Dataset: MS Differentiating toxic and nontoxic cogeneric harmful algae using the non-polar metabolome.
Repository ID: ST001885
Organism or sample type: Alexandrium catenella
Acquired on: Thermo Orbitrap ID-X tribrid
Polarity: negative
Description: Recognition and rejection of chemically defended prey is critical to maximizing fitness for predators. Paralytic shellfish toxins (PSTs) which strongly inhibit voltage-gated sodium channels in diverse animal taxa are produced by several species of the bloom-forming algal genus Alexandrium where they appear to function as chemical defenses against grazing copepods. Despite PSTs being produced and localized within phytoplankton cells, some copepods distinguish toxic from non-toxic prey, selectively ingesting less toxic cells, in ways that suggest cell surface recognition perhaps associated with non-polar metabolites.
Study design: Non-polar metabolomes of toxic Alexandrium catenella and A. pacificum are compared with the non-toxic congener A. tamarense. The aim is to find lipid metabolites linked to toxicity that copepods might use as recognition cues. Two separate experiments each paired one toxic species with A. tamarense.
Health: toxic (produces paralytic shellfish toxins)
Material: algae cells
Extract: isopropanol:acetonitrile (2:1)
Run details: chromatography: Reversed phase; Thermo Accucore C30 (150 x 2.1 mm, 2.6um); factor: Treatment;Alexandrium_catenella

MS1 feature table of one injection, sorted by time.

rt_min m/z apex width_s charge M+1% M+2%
2.33 512.360 1.2e5 2 - - -
2.33 295.228 1.0e5 5 - - -
2.33 451.039 9.4e4 4 - - -
2.34 411.359 3.8e5 3 1 30 -
2.34 231.932 3.7e5 6 - - -
2.34 490.112 3.2e5 2 - - -
2.34 987.497 2.1e5 3 1 50 -
2.34 174.827 1.7e5 4 - - -
2.34 1022.569 1.1e5 5 - - -
2.34 273.017 8.5e4 3 - - -
2.34 399.010 8.3e4 7 - - -
2.35 895.545 3.6e5 6 - - -
2.35 1157.740 3.5e5 3 2 174 -
2.35 847.542 2.2e5 4 - - -
2.35 200.859 1.5e5 4 - - -
2.35 455.386 1.2e5 7 - - -
2.36 991.577 4.3e5 3 1 72 -
2.36 890.564 2.5e5 9 - - -
2.36 861.420 1.4e5 8 - - -
2.36 387.026 1.2e5 20 - - -
2.37 1002.617 1.6e5 3 - - -
2.37 995.520 1.2e5 3 - - -
2.37 967.161 1.1e5 3 - - -
2.37 1053.520 1.1e5 9 - - -
2.38 429.267 4.6e5 8 1 29 -
2.38 839.564 2.3e5 4 1 51 -
2.38 894.595 1.7e5 4 - - -
2.38 691.409 1.7e5 4 - - -
2.38 437.268 1.5e5 6 - - -
2.38 854.527 1.4e5 3 - - -
2.38 495.406 1.3e5 2 - - -
2.38 893.583 1.2e5 14 - - -
2.39 349.241 5.2e5 3 - - -
2.39 421.275 4.8e5 5 - - -
2.39 856.580 4.1e5 4 1 62 -
2.39 837.537 3.2e5 3 - - -
2.39 451.380 2.9e5 3 - - -
2.39 156.981 2.9e5 6 - - -
2.39 453.395 2.5e5 5 - - -
2.39 431.332 1.9e5 3 - - -
2.39 861.456 1.9e5 6 - - -
2.39 929.494 1.4e5 5 - - -
2.39 156.066 1.4e5 34 - - -
2.39 405.301 1.3e5 5 - - -
2.39 862.424 1.1e5 6 - - -
2.39 743.404 1.0e5 2 - - -
2.39 455.411 9.2e4 4 - - -
2.40 430.195 5.4e5 3 1 37 -
2.40 787.427 5.3e5 3 1 39 56
2.40 783.457 5.3e5 3 1 48 -
2.40 481.300 4.8e5 3 1 25 -
2.40 784.427 4.5e5 3 - - -
2.40 455.302 4.4e5 3 - - -
2.40 443.302 3.8e5 3 - - -
2.40 889.499 3.2e5 7 1 64 -
2.40 297.244 3.2e5 4 - - -
2.40 585.364 3.0e5 3 - - -
2.40 853.476 3.0e5 5 1 76 -
2.40 173.435 2.9e5 6 - - -
2.40 781.428 2.9e5 3 - - -
2.40 997.811 2.8e5 3 1 87 -
2.40 427.201 2.8e5 4 - - -
2.40 325.184 2.7e5 3 - - -
2.40 829.397 2.5e5 3 1 56 -
2.40 685.466 2.3e5 3 - - -
2.40 553.389 2.3e5 3 - - -
2.40 757.420 2.3e5 3 - - -
2.40 1333.809 2.1e5 4 - - -
2.40 573.310 2.0e5 3 - - -
2.40 779.462 2.0e5 5 - - -
2.40 716.478 1.9e5 3 - - -
2.40 825.501 1.9e5 3 - - -
2.40 475.344 1.8e5 3 - - -
2.40 509.362 1.8e5 2 - - -
2.40 787.477 1.7e5 3 - - -
2.40 1037.621 1.7e5 3 - - -
2.40 735.520 1.7e5 4 - - -
2.40 449.328 1.6e5 4 - - -
2.40 379.285 1.6e5 3 - - -
2.40 255.233 1.5e5 5 - - -
2.40 855.559 1.4e5 6 - - -
2.40 604.425 1.3e5 2 - - -
2.40 369.301 1.2e5 3 - - -
2.40 1265.983 1.2e5 21 - - -
2.40 419.317 1.2e5 3 - - -
2.40 777.446 1.2e5 7 - - -
2.40 337.275 1.1e5 2 - - -
2.40 801.494 8.9e4 4 - - -
2.40 865.545 8.7e4 4 - - -
2.41 856.494 5.2e5 7 - - -
2.41 685.435 4.4e5 4 - - -
2.41 785.426 4.2e5 3 1 63 -
2.41 786.387 3.9e5 3 - - -
2.41 951.494 3.9e5 3 1 54 -
2.41 173.436 2.9e5 5 - - -
2.41 285.244 2.6e5 3 - - -
2.41 1030.638 2.5e5 3 2 118 -
2.41 831.457 2.5e5 3 1 66 -
2.41 641.440 2.4e5 3 - - -
2.41 845.527 2.3e5 3 - - -
2.41 1724.521 2.2e5 3 1 101 -
2.41 877.499 2.1e5 3 - - -
2.41 783.426 2.0e5 4 - - -
2.41 597.413 1.9e5 3 - - -
2.41 831.503 1.7e5 3 - - -
2.41 793.457 1.3e5 3 - - -
2.41 899.462 1.3e5 13 - - -
2.41 509.422 1.2e5 12 - - -
2.41 411.348 1.2e5 4 - - -
2.41 757.436 1.0e5 4 - - -
2.42 481.333 2.3e5 3 - - -
2.42 641.391 2.3e5 2 - - -
2.42 869.473 2.1e5 4 1 50 -
2.42 1793.010 1.9e5 4 - - -
2.42 455.192 1.7e5 4 - - -
2.42 812.515 1.7e5 3 - - -
2.42 834.513 1.5e5 3 - - -
2.42 911.483 1.4e5 6 - - -
2.42 433.333 1.3e5 5 - - -
2.42 881.450 1.3e5 3 - - -
2.42 473.293 1.1e5 4 - - -
2.42 1008.606 1.0e5 6 - - -
2.42 767.441 1.0e5 6 - - -
2.43 857.506 5.3e5 7 1 67 -
2.43 829.524 3.6e5 4 1 55 -
2.43 682.436 3.0e5 4 1 45 -
2.43 542.363 2.6e5 2 - - -
2.43 869.575 2.2e5 5 1 62 -
2.43 552.392 2.1e5 2 - - -
2.43 379.158 2.1e5 2 - - -
2.43 590.369 1.9e5 3 - - -
2.43 903.551 1.6e5 2 - - -
2.43 874.518 1.3e5 2 - - -
2.43 921.525 1.3e5 3 - - -
2.43 435.279 1.2e5 4 - - -
2.43 863.472 1.2e5 3 - - -
2.43 689.448 1.1e5 2 - - -
2.43 748.486 1.0e5 2 - - -
2.44 1017.544 4.2e5 4 1 77 -
2.44 618.364 2.6e5 3 - - -
2.44 641.427 2.4e5 4 - - -
2.44 692.552 2.3e5 2 - - -
2.44 883.591 1.8e5 3 1 45 -
2.44 473.328 1.8e5 2 - - -
2.44 884.509 1.5e5 7 2 130 -
2.44 332.998 9.8e4 10 - - -
2.44 837.549 9.4e4 6 - - -
2.45 655.159 3.1e5 3 - - -
2.45 1251.824 2.7e5 2 1 107 -
2.45 1297.623 2.7e5 3 1 69 -
2.45 908.575 2.4e5 9 1 42 -
2.45 827.517 1.6e5 5 1 50 -
2.45 867.559 1.3e5 12 - - -
2.45 403.267 4.4e5 4 1 28 -
2.45 1021.572 4.3e5 3 1 70 37
2.45 746.470 4.2e5 3 1 46 -
2.45 811.508 2.9e5 6 - - -
2.45 973.517 2.9e5 3 - - -
2.45 438.267 2.4e5 4 - - -
2.45 892.580 2.3e5 11 - - -
2.45 972.583 2.3e5 3 1 69 -
2.45 428.270 1.8e5 6 - - -
2.45 402.271 1.6e5 4 - - -
2.45 313.079 1.5e5 3 - - -
2.45 441.370 1.5e5 6 - - -
2.45 755.381 1.2e5 4 - - -
2.45 486.193 1.2e5 2 - - -
2.45 475.358 1.2e5 3 - - -
2.45 975.583 1.1e5 4 - - -
2.45 937.607 1.1e5 4 - - -
2.45 1666.960 1.1e5 12 - - -
2.45 599.380 1.0e5 13 - - -
2.45 910.614 9.5e4 3 - - -
2.45 273.017 9.3e4 9 - - -
2.45 415.021 9.0e4 13 - - -
2.45 435.007 8.5e4 12 - - -
2.46 1071.550 2.4e5 3 1 68 -
2.46 795.379 1.2e5 6 - - -
2.46 483.009 9.7e4 13 - - -
2.47 827.459 5.4e5 5 - - -
2.47 299.259 2.6e5 4 - - -
2.47 970.626 1.9e5 4 1 74 -
2.47 862.569 1.5e5 7 1 71 -
2.47 710.425 1.4e5 3 - - -
2.47 621.377 1.3e5 4 - - -
2.47 613.395 1.2e5 7 - - -
2.47 433.012 9.7e4 6 - - -
2.47 351.008 9.1e4 31 - - -
2.47 709.409 8.8e4 4 - - -
2.48 905.579 5.0e5 4 1 66 -
2.48 405.268 3.8e5 3 1 22 -
2.48 695.453 2.4e5 3 - - -
2.48 441.204 2.4e5 3 - - -
2.48 929.360 1.6e5 3 1 77 -
2.48 1135.571 1.6e5 4 - - -
2.48 437.023 1.2e5 11 - - -
2.48 440.998 9.6e4 8 - - -
2.48 501.036 9.5e4 8 - - -
2.48 264.991 9.2e4 6 - - -
2.48 755.471 8.7e4 3 - - -
